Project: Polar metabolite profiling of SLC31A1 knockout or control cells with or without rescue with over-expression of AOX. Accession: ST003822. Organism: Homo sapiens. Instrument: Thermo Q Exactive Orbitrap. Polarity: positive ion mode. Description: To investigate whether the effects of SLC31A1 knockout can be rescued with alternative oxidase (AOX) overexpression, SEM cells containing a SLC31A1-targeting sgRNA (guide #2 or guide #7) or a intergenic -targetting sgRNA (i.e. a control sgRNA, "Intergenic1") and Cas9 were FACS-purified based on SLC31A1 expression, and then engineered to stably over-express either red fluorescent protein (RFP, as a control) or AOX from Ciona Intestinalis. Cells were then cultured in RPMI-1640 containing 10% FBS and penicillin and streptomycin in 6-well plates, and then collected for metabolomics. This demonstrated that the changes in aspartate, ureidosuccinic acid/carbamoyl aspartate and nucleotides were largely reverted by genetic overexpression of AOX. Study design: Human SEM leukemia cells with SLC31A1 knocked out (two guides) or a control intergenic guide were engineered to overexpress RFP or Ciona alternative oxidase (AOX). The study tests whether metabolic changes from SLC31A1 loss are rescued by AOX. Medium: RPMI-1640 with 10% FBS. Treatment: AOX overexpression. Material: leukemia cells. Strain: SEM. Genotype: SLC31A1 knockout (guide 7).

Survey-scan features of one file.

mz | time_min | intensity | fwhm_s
375.091 | 3.41 | 3.9e4 | 31
415.210 | 3.41 | 2.8e4 | 36
152.107 | 3.41 | 2.7e4 | 7
99.055 | 3.41 | 2.5e4 | 18
211.088 | 3.41 | 2.3e4 | 13
394.351 | 3.41 | 2.3e4 | 19
195.076 | 3.44 | 1.1e5 | 61
95.060 | 3.44 | 7.1e4 | 24
226.074 | 3.44 | 4.5e4 | 24
291.253 | 3.44 | 2.5e4 | 19
272.186 | 3.44 | 2.5e4 | 21
133.076 | 3.46 | 4.3e4 | 57
445.731 | 3.46 | 4.0e4 | 24
156.102 | 3.46 | 3.1e4 | 43
722.505 | 3.46 | 2.6e4 | 7
143.081 | 3.49 | 2.2e5 | 28
171.076 | 3.49 | 6.0e4 | 52
209.102 | 3.49 | 3.1e4 | 42
246.097 | 3.49 | 2.7e4 | 22
229.064 | 3.49 | 2.7e4 | 12
177.066 | 3.49 | 2.6e4 | 31
195.138 | 3.49 | 2.2e4 | 42
270.061 | 3.51 | 5.8e4 | 39
844.940 | 3.51 | 5.0e4 | 49
269.113 | 3.51 | 3.1e4 | 16
216.196 | 3.51 | 3.1e4 | 33
90.547 | 3.51 | 2.6e4 | 28
870.939 | 3.58 | 4.4e4 | 202
445.726 | 3.58 | 4.1e4 | 34
248.113 | 3.58 | 2.2e4 | 18
231.097 | 3.61 | 1.2e5 | 28
215.066 | 3.61 | 2.9e4 | 45
229.118 | 3.61 | 2.3e4 | 12
150.112 | 3.63 | 6.9e4 | 18
80.049 | 3.63 | 2.3e4 | 18
180.102 | 3.63 | 2.2e4 | 18
242.284 | 3.66 | 2.5e4 | 25
766.529 | 3.68 | 3.4e4 | 25
322.294 | 3.68 | 3.0e4 | 70
268.104 | 3.71 | 2.9e5 | 24
234.133 | 3.71 | 5.5e4 | 52
428.949 | 3.71 | 4.8e4 | 52
206.083 | 3.71 | 3.8e4 | 30
230.066 | 3.73 | 6.6e4 | 39
446.228 | 3.73 | 4.7e4 | 55
72.044 | 3.73 | 3.1e4 | 62
308.279 | 3.73 | 2.7e4 | 36
457.302 | 3.73 | 2.4e4 | 10
197.128 | 3.73 | 2.3e4 | 7
413.942 | 3.73 | 2.2e4 | 10
179.081 | 3.76 | 8.7e4 | 27
259.081 | 3.76 | 7.2e4 | 67
431.035 | 3.76 | 3.8e4 | 39
446.036 | 3.76 | 2.9e4 | 13
343.152 | 3.76 | 2.8e4 | 13
143.154 | 3.76 | 2.6e4 | 28
750.534 | 3.76 | 2.5e4 | 10
213.087 | 3.78 | 2.1e5 | 68
200.092 | 3.78 | 2.8e4 | 51
174.112 | 3.78 | 2.3e4 | 22
175.144 | 3.78 | 2.2e4 | 31
754.561 | 3.78 | 2.2e4 | 24
843.938 | 3.81 | 1.3e5 | 45
215.102 | 3.81 | 5.8e4 | 64
257.064 | 3.81 | 4.3e4 | 19
414.229 | 3.81 | 3.6e4 | 36
257.091 | 3.81 | 2.7e4 | 31
492.985 | 3.81 | 2.7e4 | 73
240.152 | 3.81 | 2.5e4 | 46
368.263 | 3.81 | 2.3e4 | 18
270.097 | 3.83 | 6.3e4 | 48
502.004 | 3.83 | 3.2e4 | 28
205.086 | 3.83 | 2.6e4 | 113
291.253 | 3.83 | 2.5e4 | 12
316.125 | 3.83 | 2.5e4 | 12
796.578 | 3.83 | 2.3e4 | 10
335.005 | 3.86 | 4.5e4 | 16
832.580 | 3.86 | 2.2e4 | 19
89.996 | 3.88 | 2.8e5 | 28
257.066 | 3.88 | 5.1e4 | 9
230.248 | 3.88 | 3.7e4 | 46
303.070 | 3.88 | 3.0e4 | 37
396.198 | 3.88 | 3.0e4 | 42
277.200 | 3.88 | 2.7e4 | 61
450.973 | 3.88 | 2.5e4 | 19
794.562 | 3.88 | 2.2e4 | 16
139.075 | 3.91 | 3.1e4 | 33
341.097 | 3.91 | 2.8e4 | 39
664.454 | 3.91 | 2.4e4 | 42
162.076 | 3.93 | 2.3e5 | 36
252.188 | 3.96 | 2.5e4 | 27
157.097 | 3.98 | 1.6e5 | 27
144.175 | 4.01 | 3.7e4 | 76
258.074 | 4.01 | 3.1e4 | 64
266.075 | 4.01 | 2.1e4 | 13
158.190 | 4.03 | 5.1e4 | 67
90.547 | 4.03 | 2.8e4 | 18
149.117 | 4.03 | 2.5e4 | 51
230.102 | 4.03 | 2.4e4 | 37
181.122 | 4.06 | 3.1e4 | 54
338.341 | 4.06 | 2.8e4 | 77
159.157 | 4.06 | 2.4e4 | 67
184.133 | 4.06 | 2.3e4 | 7
135.102 | 4.06 | 2.2e4 | 7
446.002 | 4.08 | 7.0e4 | 18
305.268 | 4.08 | 2.1e4 | 24
414.042 | 4.11 | 6.7e4 | 37
414.050 | 4.11 | 3.6e4 | 33
90.547 | 4.11 | 2.8e4 | 7
125.090 | 4.11 | 2.4e4 | 28
375.091 | 4.11 | 2.2e4 | 25
210.134 | 4.11 | 2.1e4 | 16
185.165 | 4.13 | 2.5e4 | 70
257.091 | 4.13 | 2.4e4 | 10
286.091 | 4.15 | 1.8e5 | 22
203.055 | 4.15 | 3.6e4 | 33
281.139 | 4.15 | 2.5e4 | 74
183.102 | 4.15 | 2.2e4 | 10
388.253 | 4.15 | 2.2e4 | 24
91.054 | 4.15 | 2.1e4 | 7
128.034 | 4.18 | 4.4e4 | 19
262.201 | 4.18 | 4.3e4 | 30
347.107 | 4.18 | 3.6e4 | 18
415.036 | 4.18 | 3.2e4 | 18
413.951 | 4.18 | 2.9e4 | 16
400.253 | 4.18 | 2.7e4 | 101
394.351 | 4.18 | 2.7e4 | 40
348.063 | 4.18 | 2.7e4 | 22
279.093 | 4.18 | 2.6e4 | 73
413.959 | 4.20 | 3.9e4 | 16
306.081 | 4.20 | 3.7e4 | 34
256.081 | 4.20 | 2.6e4 | 34
220.081 | 4.20 | 2.6e4 | 49
132.102 | 4.20 | 2.2e4 | 10
173.092 | 4.23 | 1.7e5 | 25
89.995 | 4.23 | 1.3e5 | 16
413.779 | 4.23 | 5.4e4 | 40
785.580 | 4.23 | 2.9e4 | 39
166.072 | 4.23 | 2.4e4 | 12
290.095 | 4.23 | 2.3e4 | 15
129.066 | 4.23 | 2.3e4 | 33
218.139 | 4.25 | 5.4e4 | 30
274.092 | 4.25 | 4.2e4 | 33
222.032 | 4.25 | 2.5e4 | 21
246.097 | 4.28 | 4.2e4 | 48
403.004 | 4.28 | 2.9e4 | 55
278.086 | 4.28 | 2.5e4 | 31
234.149 | 4.28 | 2.4e4 | 58
108.044 | 4.28 | 2.1e4 | 18
160.097 | 4.33 | 2.8e4 | 42
115.087 | 4.33 | 2.7e4 | 13
836.605 | 4.35 | 3.8e4 | 28
154.044 | 4.35 | 2.9e4 | 25
311.185 | 4.38 | 2.6e4 | 27
834.594 | 4.38 | 2.5e4 | 22
222.097 | 4.40 | 3.0e5 | 6
442.036 | 4.40 | 1.3e5 | 19
413.959 | 4.40 | 5.8e4 | 7
394.287 | 4.40 | 4.6e4 | 22
414.984 | 4.40 | 4.1e4 | 9
220.114 | 4.40 | 3.0e4 | 16
810.073 | 4.40 | 3.0e4 | 21
415.971 | 4.40 | 2.9e4 | 9
750.533 | 4.40 | 2.6e4 | 31
294.116 | 4.40 | 2.1e4 | 6
158.117 | 4.43 | 9.3e4 | 31
90.547 | 4.43 | 2.6e4 | 22
396.198 | 4.43 | 2.2e4 | 10
794.598 | 4.45 | 3.1e4 | 30
796.578 | 4.45 | 2.6e4 | 22
191.164 | 4.45 | 2.3e4 | 37
187.180 | 4.48 | 1.6e5 | 16
745.552 | 4.48 | 2.8e4 | 22
293.195 | 4.48 | 2.7e4 | 95
754.562 | 4.48 | 2.2e4 | 22
333.151 | 4.48 | 2.1e4 | 12
172.141 | 4.50 | 2.2e4 | 28
414.223 | 4.53 | 5.1e4 | 45
121.069 | 4.53 | 2.7e4 | 37
140.016 | 4.53 | 2.6e4 | 53
718.533 | 4.53 | 2.6e4 | 31
165.066 | 4.53 | 2.5e4 | 16
146.118 | 4.55 | 2.5e4 | 18
150.128 | 4.55 | 2.1e4 | 39
772.576 | 4.58 | 2.9e4 | 21
167.034 | 4.58 | 2.7e4 | 51
149.117 | 4.58 | 2.2e4 | 39
187.108 | 4.60 | 5.0e4 | 22
328.109 | 4.60 | 2.3e4 | 36
413.959 | 4.63 | 6.3e4 | 33
205.071 | 4.63 | 4.2e4 | 39
229.154 | 4.63 | 2.9e4 | 33
85.028 | 4.63 | 2.5e4 | 30
126.128 | 4.63 | 2.4e4 | 36
247.088 | 4.63 | 2.4e4 | 28
222.097 | 4.65 | 1.0e5 | 7
414.229 | 4.65 | 8.6e4 | 9
413.774 | 4.65 | 4.7e4 | 7
169.085 | 4.67 | 3.5e4 | 31
176.071 | 4.67 | 3.4e4 | 28
344.226 | 4.67 | 2.9e4 | 36
569.171 | 4.67 | 2.4e4 | 12
205.090 | 4.67 | 2.1e4 | 34
544.033 | 4.70 | 7.8e4 | 70
118.065 | 4.70 | 6.8e4 | 40
152.107 | 4.70 | 5.7e4 | 22
158.090 | 4.70 | 4.9e4 | 28
331.001 | 4.70 | 3.3e4 | 187
128.107 | 4.70 | 2.9e4 | 36
202.090 | 4.70 | 2.6e4 | 37
308.279 | 4.70 | 2.3e4 | 46
179.081 | 4.70 | 2.2e4 | 13
176.176 | 4.70 | 2.2e4 | 16
814.969 | 4.72 | 7.0e4 | 51
90.106 | 4.72 | 5.9e4 | 62
140.079 | 4.72 | 5.9e4 | 28
175.116 | 4.72 | 3.6e4 | 28
90.219 | 4.72 | 3.1e4 | 65
174.107 | 4.72 | 2.7e4 | 21
394.351 | 4.72 | 2.6e4 | 7
814.682 | 4.72 | 2.3e4 | 30
198.113 | 4.72 | 2.2e4 | 24
202.493 | 4.72 | 2.1e4 | 42
111.081 | 4.75 | 1.0e5 | 22
217.140 | 4.75 | 9.0e4 | 27
103.039 | 4.75 | 4.5e4 | 64
178.118 | 4.75 | 4.2e4 | 19
209.201 | 4.75 | 2.3e4 | 12
195.138 | 4.75 | 2.2e4 | 49
103.054 | 4.77 | 3.3e4 | 25
368.263 | 4.77 | 2.2e4 | 46
199.169 | 4.77 | 2.2e4 | 27
90.108 | 4.80 | 1.8e5 | 61
142.050 | 4.80 | 1.2e5 | 34
417.996 | 4.80 | 7.5e4 | 46
199.116 | 4.80 | 5.8e4 | 22
414.221 | 4.80 | 4.9e4 | 10
501.002 | 4.80 | 4.4e4 | 25
572.083 | 4.80 | 3.0e4 | 19
129.110 | 4.80 | 3.0e4 | 21
114.072 | 4.80 | 2.5e4 | 16
190.086 | 4.80 | 2.5e4 | 12
151.087 | 4.80 | 2.4e4 | 16
240.152 | 4.80 | 2.2e4 | 25
90.218 | 4.82 | 5.7e4 | 68
176.121 | 4.82 | 4.7e4 | 19
90.217 | 4.82 | 3.4e4 | 86
90.330 | 4.82 | 2.3e4 | 25
196.060 | 4.82 | 2.2e4 | 12
157.097 | 4.82 | 2.2e4 | 13
350.985 | 4.85 | 4.4e4 | 34
207.113 | 4.85 | 2.7e4 | 28
388.252 | 4.85 | 2.6e4 | 33
131.049 | 4.85 | 2.2e4 | 27
396.978 | 4.87 | 8.0e4 | 49
414.233 | 4.87 | 7.2e4 | 10
413.951 | 4.87 | 4.4e4 | 18
315.174 | 4.87 | 2.5e4 | 64
222.032 | 4.87 | 2.2e4 | 28
94.045 | 4.87 | 2.1e4 | 16
103.500 | 4.90 | 7.0e4 | 71
291.253 | 4.90 | 2.1e4 | 18
418.007 | 4.92 | 9.0e4 | 33
169.973 | 4.92 | 4.4e4 | 68
142.123 | 4.92 | 2.5e4 | 16
124.059 | 4.92 | 2.1e4 | 19
149.064 | 4.95 | 3.1e4 | 89
810.003 | 4.97 | 1.3e5 | 50
414.978 | 4.97 | 4.7e4 | 46
112.022 | 5.00 | 4.6e4 | 61
367.019 | 5.00 | 2.1e4 | 30
414.042 | 5.02 | 1.1e5 | 45
202.107 | 5.02 | 9.8e4 | 86
380.963 | 5.02 | 6.3e4 | 46
319.019 | 5.02 | 6.3e4 | 67
184.097 | 5.02 | 4.6e4 | 85
214.032 | 5.02 | 3.3e4 | 70
447.346 | 5.02 | 2.4e4 | 19
288.071 | 5.02 | 2.3e4 | 39
403.004 | 5.05 | 1.9e5 | 7
398.975 | 5.05 | 1.2e5 | 7
198.087 | 5.05 | 1.0e5 | 7
245.095 | 5.05 | 4.9e4 | 15
240.069 | 5.05 | 3.9e4 | 22
199.983 | 5.05 | 3.2e4 | 15
482.404 | 5.05 | 2.9e4 | 46
352.017 | 5.05 | 2.5e4 | 15
334.112 | 5.05 | 2.3e4 | 9
146.081 | 5.07 | 1.6e5 | 13
86.060 | 5.07 | 1.3e5 | 54
215.066 | 5.07 | 1.2e5 | 19
438.059 | 5.07 | 1.1e5 | 7
176.092 | 5.07 | 9.5e4 | 21
309.126 | 5.07 | 9.4e4 | 7
345.086 | 5.07 | 7.7e4 | 7
171.076 | 5.07 | 7.3e4 | 18
355.064 | 5.07 | 6.2e4 | 12
304.065 | 5.07 | 5.1e4 | 13
242.066 | 5.07 | 4.6e4 | 19
215.139 | 5.07 | 4.0e4 | 13
127.050 | 5.07 | 3.9e4 | 33
303.070 | 5.07 | 3.7e4 | 9
133.069 | 5.07 | 2.5e4 | 10
286.055 | 5.07 | 2.4e4 | 7
258.061 | 5.07 | 2.2e4 | 12
152.034 | 5.07 | 2.1e4 | 13
337.030 | 5.10 | 2.9e5 | 77
124.087 | 5.10 | 2.3e5 | 36
431.092 | 5.10 | 8.1e4 | 16
259.044 | 5.10 | 6.4e4 | 7
336.023 | 5.10 | 6.3e4 | 86
378.101 | 5.10 | 4.9e4 | 7
247.093 | 5.10 | 4.8e4 | 13
156.029 | 5.10 | 4.3e4 | 9
278.196 | 5.10 | 3.1e4 | 6
304.299 | 5.10 | 2.4e4 | 33
227.139 | 5.10 | 2.3e4 | 21
91.054 | 5.10 | 2.3e4 | 45
271.038 | 5.12 | 1.1e5 | 15
230.066 | 5.12 | 7.6e4 | 37
144.102 | 5.12 | 7.2e4 | 25
129.066 | 5.12 | 5.6e4 | 10
697.015 | 5.12 | 4.7e4 | 16
274.092 | 5.12 | 4.1e4 | 56
229.082 | 5.12 | 3.0e4 | 27
156.102 | 5.12 | 2.9e4 | 107
526.022 | 5.12 | 2.9e4 | 12
335.015 | 5.12 | 2.4e4 | 33
285.071 | 5.15 | 3.1e4 | 10
245.076 | 5.15 | 3.1e4 | 16
166.050 | 5.15 | 2.5e4 | 40
148.097 | 5.17 | 1.4e5 | 21
165.066 | 5.17 | 2.7e4 | 19
287.095 | 5.17 | 2.4e4 | 27
157.061 | 5.19 | 3.5e4 | 56
315.070 | 5.19 | 2.9e4 | 46
303.044 | 5.22 | 3.8e4 | 25
286.091 | 5.24 | 1.4e5 | 51
140.107 | 5.24 | 6.6e4 | 39
132.107 | 5.24 | 4.0e4 | 13
188.055 | 5.24 | 3.9e4 | 40
94.065 | 5.24 | 3.5e4 | 116
221.113 | 5.24 | 2.6e4 | 12
134.081 | 5.24 | 2.3e4 | 36
206.102 | 5.27 | 1.9e5 | 28
124.022 | 5.27 | 8.3e4 | 7
164.055 | 5.27 | 4.7e4 | 24
294.054 | 5.27 | 3.7e4 | 39
790.616 | 5.27 | 3.0e4 | 40
313.103 | 5.27 | 2.9e4 | 30
169.061 | 5.27 | 2.8e4 | 51
308.117 | 5.27 | 2.6e4 | 18
297.134 | 5.27 | 2.5e4 | 27
146.060 | 5.27 | 2.4e4 | 16
272.186 | 5.27 | 2.3e4 | 16
133.069 | 5.27 | 2.2e4 | 19
172.141 | 5.27 | 2.1e4 | 18
173.128 | 5.29 | 8.8e4 | 16
163.071 | 5.29 | 8.0e4 | 21
209.092 | 5.29 | 7.7e4 | 19
316.101 | 5.29 | 7.0e4 | 42
217.071 | 5.29 | 5.7e4 | 104
200.055 | 5.29 | 4.1e4 | 31
506.113 | 5.29 | 3.3e4 | 27
287.087 | 5.29 | 3.0e4 | 31
114.055 | 5.29 | 2.9e4 | 120
136.076 | 5.29 | 2.9e4 | 150
271.045 | 5.29 | 2.4e4 | 21
185.165 | 5.29 | 2.2e4 | 16
306.081 | 5.29 | 2.1e4 | 33
215.055 | 5.32 | 1.4e5 | 36
180.146 | 5.32 | 9.5e4 | 18
528.074 | 5.32 | 5.1e4 | 24
91.107 | 5.32 | 5.1e4 | 19
174.057 | 5.32 | 2.9e4 | 16
216.098 | 5.32 | 2.9e4 | 13
127.087 | 5.32 | 2.6e4 | 25
207.018 | 5.32 | 2.6e4 | 43
151.087 | 5.32 | 2.5e4 | 13
233.085 | 5.32 | 2.4e4 | 7
415.210 | 5.32 | 2.3e4 | 18
256.081 | 5.32 | 2.1e4 | 22
127.061 | 5.34 | 1.5e5 | 19
491.982 | 5.34 | 1.2e5 | 207
132.097 | 5.34 | 5.9e4 | 31
261.060 | 5.34 | 5.0e4 | 33
187.180 | 5.34 | 4.6e4 | 56
871.935 | 5.34 | 3.9e4 | 52
197.045 | 5.34 | 3.4e4 | 28
535.091 | 5.34 | 3.2e4 | 21
157.097 | 5.34 | 2.7e4 | 13
125.090 | 5.34 | 2.4e4 | 13
286.248 | 5.34 | 2.3e4 | 15
283.038 | 5.37 | 1.1e5 | 61
139.075 | 5.37 | 5.3e4 | 43
311.179 | 5.37 | 4.7e4 | 106
285.108 | 5.37 | 3.5e4 | 25
140.034 | 5.37 | 2.8e4 | 42
145.985 | 5.37 | 2.7e4 | 42
140.071 | 5.37 | 2.7e4 | 43
